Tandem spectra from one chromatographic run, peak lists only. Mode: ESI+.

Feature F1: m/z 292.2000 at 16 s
60.056	5
70.065	3
74.097	2
80.948	2
96.922	1
98.919	1
116.071	4
118.086	100
119.090	2
130.097	2
134.019	3
135.003	1
140.068	32
158.093	2
159.028	3
160.032	1
164.030	1
175.119	48
176.041	8
180.100	2
234.982	1
292.198	1

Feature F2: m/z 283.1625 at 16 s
74.097	2
80.948	3
82.945	1
96.922	3
98.919	2
140.068	54
150.078	5
166.084	100
167.087	3
283.163	13

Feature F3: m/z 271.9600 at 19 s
62.982	5
80.948	100
82.945	38
84.960	2
85.029	2
87.977	2
96.922	8
98.919	3
135.003	3
140.068	8
212.975	7
213.000	16
214.006	96
214.990	4
215.009	2
234.982	26
235.985	3
243.003	3
261.014	2

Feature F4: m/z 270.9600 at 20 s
62.982	2
80.948	100
84.960	5
85.028	3
97.028	2
136.062	2
139.050	3
140.068	6
140.144	2
150.924	2
166.098	2
180.935	2
186.969	3
210.945	2
212.975	6
213.000	14
214.007	8
224.994	2
234.982	22
243.004	10
252.956	2
261.014	5

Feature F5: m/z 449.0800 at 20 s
119.086	20
167.043	7
169.986	8
180.100	50
195.074	8
196.952	31
214.963	21
221.053	9
226.046	8
238.963	11
251.042	18
251.065	7
278.075	12
279.057	20
293.054	10
298.983	10
320.034	76
359.004	21
360.011	8
370.190	27
371.192	7
449.077	100

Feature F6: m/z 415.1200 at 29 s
119.086	5
237.009	17
239.024	100
280.051	25

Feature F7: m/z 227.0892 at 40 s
56.965	4
68.949	4
70.958	15
71.942	4
72.937	16
90.947	6
113.964	5
125.986	4
131.078	4
144.992	7
145.917	8
163.941	5
169.017	6
172.952	5
179.032	4
187.027	53
203.000	8
203.939	15
205.038	22
210.043	9
227.089	100

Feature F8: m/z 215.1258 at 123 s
53.039	1
84.960	1
90.904	1
92.900	3
95.049	1
131.930	4
132.931	1
132.955	1
133.927	13
134.903	1
141.001	4
149.941	4
150.941	1
150.966	1
151.938	22
158.027	3
165.953	1
169.949	1
172.957	1
173.958	1
174.954	9
215.126	100

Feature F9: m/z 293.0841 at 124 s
57.070	3
84.896	3
84.960	12
143.094	13
154.820	3
165.109	3
165.178	3
191.191	3
193.138	4
202.108	4
228.913	11
246.853	12
251.973	4
252.973	4
289.915	3
293.084	100

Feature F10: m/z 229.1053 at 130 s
84.960	7
200.920	7
211.126	63
229.104	100

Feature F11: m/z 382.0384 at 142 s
156.012	6
203.011	8
213.114	8
214.121	48
231.806	8
277.051	100
295.061	93
318.077	30
336.894	6
341.013	66
356.250	8
359.024	85
360.028	12
360.693	7
382.042	44

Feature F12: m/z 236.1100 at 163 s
81.070	10
109.959	34
132.904	13
136.921	8
153.949	12
159.065	9
164.025	10
172.941	17
172.954	26
193.963	9
195.087	14
198.908	9
213.012	100
213.044	12
213.922	33
213.968	11
218.154	77

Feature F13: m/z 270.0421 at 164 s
65.072	4
65.881	3
67.055	4
70.937	5
84.960	37
109.101	9
111.044	4
112.990	4
135.080	4
152.107	6
159.980	4
183.069	6
201.080	16
219.091	6
229.017	7
229.075	100
247.027	44
247.085	64
261.100	4
270.043	8

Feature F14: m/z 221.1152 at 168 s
98.975	8
113.059	2
116.986	3
121.064	3
133.101	2
135.080	4
139.924	51
140.002	2
157.018	2
157.935	15
158.012	3
161.097	4
163.075	27
174.985	14
175.028	8
175.112	10
179.107	13
180.950	13
198.001	14
198.017	3
203.106	4
221.115	100

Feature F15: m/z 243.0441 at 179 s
56.965	6
76.069	4
89.059	5
105.033	30
115.949	4
116.963	6
121.958	5
160.990	7
179.001	72
180.004	4
184.134	5
187.008	10
197.012	100
202.017	11
215.022	19
219.933	5
220.029	34
220.993	19
243.047	5

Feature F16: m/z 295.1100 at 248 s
56.965	3
81.070	4
84.960	9
183.033	10
185.048	3
187.029	3
201.043	19
209.012	3
211.028	13
227.022	25
229.038	10
237.007	3
245.034	12
255.017	55
255.090	23
272.997	3
273.028	100
273.100	26
276.196	8
278.033	15
287.046	4
291.111	16

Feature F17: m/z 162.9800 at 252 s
80.932	19
80.945	7
82.014	7
84.960	3
91.054	2
93.070	2
98.942	4
100.024	21
105.034	2
107.086	2
116.966	8
117.070	3
118.035	7
121.065	2
121.958	100
123.041	8
139.969	15
139.982	33
140.030	6
141.051	3
145.040	2
145.065	4

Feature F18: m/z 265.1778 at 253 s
56.965	3
67.054	4
78.029	3
81.070	5
83.086	3
84.960	3
85.065	3
93.070	3
95.086	6
104.968	3
106.119	3
109.065	6
121.101	3
133.102	4
145.101	3
247.169	6
265.177	100

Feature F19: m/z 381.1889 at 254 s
71.894	3
135.965	4
200.879	3
238.089	3
348.216	30
349.221	13
381.189	100

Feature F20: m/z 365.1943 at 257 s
101.060	2
138.022	2
277.141	3
277.900	1
282.137	27
283.140	10
291.158	2
300.148	100
301.151	29
314.164	3
318.158	25
319.163	6
323.164	38
324.169	10
341.174	3
342.179	2
347.184	2
365.194	11

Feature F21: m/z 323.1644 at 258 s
74.931	6
84.960	2
99.044	2
115.957	2
133.968	3
155.935	1
167.919	1
190.182	1
236.824	2
264.771	1
277.851	2
282.137	39
300.148	100
301.151	7
304.226	2
305.177	2
314.164	3
318.158	24
323.161	30

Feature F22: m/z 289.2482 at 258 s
56.066	4
84.960	5
93.070	4
106.891	5
109.065	12
121.065	5
121.100	5
149.061	5
180.175	7
181.047	5
184.064	21
207.081	7
224.895	6
225.093	6
226.180	100
229.161	5
242.907	12
265.043	11
267.058	44

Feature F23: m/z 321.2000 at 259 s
81.070	8
84.960	28
92.109	5
143.095	6
201.007	6
257.068	12
280.086	7
321.204	100

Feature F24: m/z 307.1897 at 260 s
56.965	6
76.022	9
81.070	8
84.045	11
95.049	10
97.127	5
105.070	6
130.049	11
131.035	5
164.928	5
179.049	6
217.755	6
219.174	7
249.874	6
261.102	6
266.107	7
269.140	6
289.178	11
307.188	100

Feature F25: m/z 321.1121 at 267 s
56.965	4
84.960	1
164.986	3
182.997	21
201.007	46
206.012	3
213.080	3
219.018	15
224.023	9
239.059	7
242.033	1
257.070	100
257.102	3
258.072	4
271.085	4
275.080	62
276.082	4
280.085	45
280.117	2
289.096	5
298.096	11
321.114	4

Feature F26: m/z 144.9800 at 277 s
62.929	24
80.940	1
103.956	22
121.966	100
122.019	4
122.970	1
131.962	2
135.982	2
144.982	16

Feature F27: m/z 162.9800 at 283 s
80.932	19
80.945	4
81.070	1
82.014	7
84.960	1
93.070	1
98.942	4
98.956	1
100.024	20
107.086	2
116.966	5
118.035	6
121.101	2
121.958	100
122.961	2
123.040	7
139.969	14
139.982	17
140.030	6
140.972	1
141.051	2
153.985	1

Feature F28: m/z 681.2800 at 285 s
89.060	10
121.831	7
145.944	7
183.958	8
200.238	7
299.139	100
429.165	16
429.521	8

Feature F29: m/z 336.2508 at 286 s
84.960	6
87.111	3
100.879	2
105.070	32
248.851	4
271.118	4
273.138	3
318.209	6
318.243	20
336.254	100

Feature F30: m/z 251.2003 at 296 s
57.070	20
67.055	31
71.086	13
81.070	32
85.065	15
93.070	19
95.086	47
97.065	15
99.080	13
107.085	15
109.101	33
111.080	14
119.085	17
121.101	27
133.101	20
135.117	17
137.096	32
155.106	24
191.143	16
215.180	27
233.190	32
251.198	100

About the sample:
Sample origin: Mus musculus
MS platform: Q Exactive
Study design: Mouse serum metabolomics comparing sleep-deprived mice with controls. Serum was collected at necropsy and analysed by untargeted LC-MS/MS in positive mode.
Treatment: sleep deprivation
Extract: methanol-water (4:1)
Material: serum
Strain: C57BL/6N
Method: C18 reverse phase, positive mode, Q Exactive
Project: ONR Primary - plasma
